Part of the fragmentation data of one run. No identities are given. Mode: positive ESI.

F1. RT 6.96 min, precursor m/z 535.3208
134.9811 3
163.1080 4
184.0716 9
209.1505 4
273.1637 4
449.2204 4
463.2312 4
516.3710 4
532.4052 4
533.2082 9
533.2664 12
533.3882 4
535.3208 100

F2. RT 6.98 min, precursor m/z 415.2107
135.1135 6
184.0611 8
184.1142 3
232.1018 3
249.0190 3
258.2315 4
329.1715 4
383.1974 3
409.1615 3
413.2490 4
415.2101 100

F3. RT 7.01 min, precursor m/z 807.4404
184.0737 23
415.1179 5
415.2133 100
416.2105 27
417.2083 9

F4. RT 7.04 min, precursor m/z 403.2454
111.0462 3
128.9881 3
146.9797 3
155.0302 4
184.0154 3
184.0755 14
186.0242 3
201.1234 3
203.1464 4
250.2571 7
264.2659 5
277.1068 15
301.3075 3
317.1171 4
403.2448 100

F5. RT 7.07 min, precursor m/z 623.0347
125.9909 7
184.0764 5
248.9835 4
265.9475 4
269.9355 8
274.9311 6
287.9441 4
288.9328 4
289.9452 5
290.9241 8
291.9445 4
329.9531 5
331.9514 17
351.9624 8
352.9489 4
353.9498 7
354.9450 5
373.9681 6
393.9712 30
395.9642 5
413.9763 15
414.9659 4
415.9724 19
455.9945 21
457.9863 7
475.9919 36
477.0019 5
477.9917 42
540.0071 96
541.0065 13
558.0179 39
559.0230 5
623.0321 100

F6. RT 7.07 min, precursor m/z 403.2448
121.0547 5
165.1182 6
184.0747 57
185.0629 6
250.2482 6
264.2679 7
265.2794 5
277.1064 6
343.1838 13
401.2911 7
403.2440 100

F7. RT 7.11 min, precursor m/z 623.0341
184.0728 6
247.9271 5
287.9474 5
289.9429 9
290.9252 6
291.9380 5
305.2440 5
331.9509 14
333.9474 5
351.9619 9
352.9414 5
353.9561 4
393.9721 22
413.9675 13
415.9716 14
455.9868 18
457.9773 4
475.9953 21
477.9325 6
477.9860 34
478.9678 4
540.0057 100
541.0070 13
558.0135 36
559.0129 4
623.0290 82

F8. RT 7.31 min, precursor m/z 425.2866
98.9892 4
111.0442 4
127.1105 3
147.1136 2
189.0110 9
216.9784 4
264.2543 2
301.1402 12
315.1165 4
329.1241 2
423.2422 2
423.2917 3
425.2852 100

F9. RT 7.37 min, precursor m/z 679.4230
147.0055 6
156.0817 5
168.0678 6
184.0730 100
185.0791 10
196.1317 6
211.1538 6
229.1558 7
260.0074 6
270.9644 7
291.2014 6
331.2207 6
332.2936 6
357.2005 10
399.2127 6
413.1989 6
465.2424 6
677.3995 7
677.4479 8
679.4174 79

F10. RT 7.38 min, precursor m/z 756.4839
146.9870 14
156.9892 5
158.9661 5
168.9456 6
184.0728 100
185.0826 9
190.9342 5
226.9525 5
367.2805 6
427.2421 12
428.2486 6
486.4289 5
554.3041 5
573.3768 18
574.4079 10
697.3591 10
697.4027 18
698.3927 10
698.4600 6

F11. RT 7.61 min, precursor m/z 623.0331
184.0734 7
204.9690 5
245.9397 5
269.9323 7
274.9334 5
287.9413 5
289.9400 7
290.9243 4
291.9391 5
309.9480 6
329.9510 5
331.9536 16
333.9541 5
349.9594 5
351.9595 13
352.9371 6
353.9574 6
373.9551 9
393.9696 23
394.9686 5
395.9620 8
413.9767 22
415.9778 17
455.9889 17
457.9709 12
475.9982 26
477.9912 49
478.9830 5
540.0053 100
541.0067 15
558.0144 37
623.0321 94

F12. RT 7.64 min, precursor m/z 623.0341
184.0735 8
204.9721 4
245.9415 5
269.9359 4
287.9514 5
289.9449 12
290.9330 5
291.9373 5
311.9478 7
329.9594 7
331.9617 11
333.9526 6
351.9605 10
353.9518 5
393.9722 25
411.9859 5
413.9726 14
415.9663 14
416.9608 5
455.9900 16
457.9897 5
475.9973 24
477.9884 39
478.9894 5
539.8934 6
540.0059 100
540.9720 7
541.0096 12
558.0198 39
559.0190 4
623.0306 88

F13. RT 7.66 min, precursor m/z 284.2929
135.1208 100
197.1743 96

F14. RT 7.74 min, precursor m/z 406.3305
121.0630 4
125.0017 11
147.1206 6
184.0735 100
185.0779 8
219.1837 5
264.1494 4
264.2650 46
265.2722 20
389.2922 4
404.3165 4

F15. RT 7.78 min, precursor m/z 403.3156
121.0988 7
173.1254 7
184.0730 100
184.8781 6
217.0618 6
250.2472 7
264.2696 30
265.2698 7
403.3145 38

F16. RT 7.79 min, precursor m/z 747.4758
184.0725 95
185.0750 12
186.0670 5
200.9527 8
287.0938 4
287.1232 6
307.1551 5
385.2343 100
386.2413 24

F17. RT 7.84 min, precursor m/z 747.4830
184.0730 44
185.0765 5
385.2317 100
386.2355 28
387.2415 4

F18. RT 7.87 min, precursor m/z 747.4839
184.0738 32
385.2329 100
386.2368 23

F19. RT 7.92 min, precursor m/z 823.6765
146.9854 6
184.0735 100
640.5955 17
641.5976 4
764.4928 6
764.5942 10
765.5674 4
765.6054 5

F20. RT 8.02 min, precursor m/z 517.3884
95.0921 3
110.1059 4
127.0387 3
307.1882 4
333.1696 4
334.1910 4
481.3125 4
515.3682 4
515.4072 10
517.3867 100

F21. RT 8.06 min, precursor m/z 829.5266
184.0733 100
185.0751 4
331.0978 13
521.4161 9
575.2995 6
829.5312 29

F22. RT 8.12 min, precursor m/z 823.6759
146.9803 8
164.9910 6
184.0333 7
184.0730 100
403.3220 4
413.2581 5
431.3538 7
433.3777 5
637.4545 4
639.4905 5
640.5956 19
641.6114 7
764.5353 5
764.5950 16
765.5824 9
820.5485 4
821.5773 6
823.6644 10

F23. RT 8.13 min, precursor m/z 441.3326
109.1037 100
147.1128 92
157.1019 93
166.1282 79
316.1909 96
365.2746 78
439.3145 74

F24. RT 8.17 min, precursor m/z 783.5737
184.0732 18
301.1407 7
393.2951 100
394.2990 25
413.2636 57
414.2673 16

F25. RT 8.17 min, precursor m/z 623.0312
184.0731 7
204.9741 5
248.9789 7
268.9928 5
269.9403 4
287.9302 5
287.9456 6
289.9377 15
290.9306 6
309.9630 4
329.9574 8
331.9580 13
333.9361 5
351.9589 10
353.9571 10
371.9591 5
373.9649 5
393.9747 19
394.9791 5
411.9799 7
413.2703 6
413.9766 20
414.9733 5
415.9683 20
455.9867 17
457.9804 8
475.9950 20
477.9910 39
478.9913 4
539.9115 9
540.0043 100
540.9563 4
540.9989 15
541.9996 7
558.0167 40
623.0297 94

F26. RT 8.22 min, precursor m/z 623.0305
206.9720 4
248.9819 5
254.9335 4
289.9506 5
292.9229 4
311.9369 5
329.9594 6
331.9514 18
351.9566 8
352.9442 6
371.9658 5
373.9576 6
393.9344 8
393.9709 22
395.9698 7
413.9752 10
414.9616 6
415.9677 24
416.9681 6
455.9910 36
457.9792 10
475.9253 8
475.9901 24
476.9835 5
477.9846 26
478.9950 9
539.8910 6
540.0040 100
541.0151 10
558.0167 32
602.0363 4
623.0345 92

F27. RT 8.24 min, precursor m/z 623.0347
248.9706 4
287.9514 5
289.9428 12
291.9328 4
308.9341 4
309.9540 6
331.9564 12
333.9540 11
351.9576 8
353.9560 8
354.9510 4
371.9641 5
373.9525 5
391.9735 8
393.9718 21
395.9595 6
413.9662 8
414.9830 5
415.9716 16
455.9854 19
456.9751 5
457.9896 11
475.9918 25
477.9925 41
478.9678 4
496.0047 5
540.0070 100
540.9493 6
540.9978 11
557.9354 4
558.0143 33
559.0083 5
621.4473 4
623.0305 96

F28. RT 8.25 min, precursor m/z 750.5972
184.0721 11
301.1445 15
413.2638 100
414.2663 23

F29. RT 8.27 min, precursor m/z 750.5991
184.0735 11
301.1411 7
413.2622 100
414.2682 27

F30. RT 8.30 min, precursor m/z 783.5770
184.0738 100
389.3261 6
393.2971 17
394.3018 5
413.2632 20
414.2698 6

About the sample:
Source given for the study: animalia
MS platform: maXis
Preparation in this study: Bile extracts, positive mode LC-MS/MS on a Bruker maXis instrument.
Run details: material: bile; method: positive mode LC-MS/MS, maXis
Study: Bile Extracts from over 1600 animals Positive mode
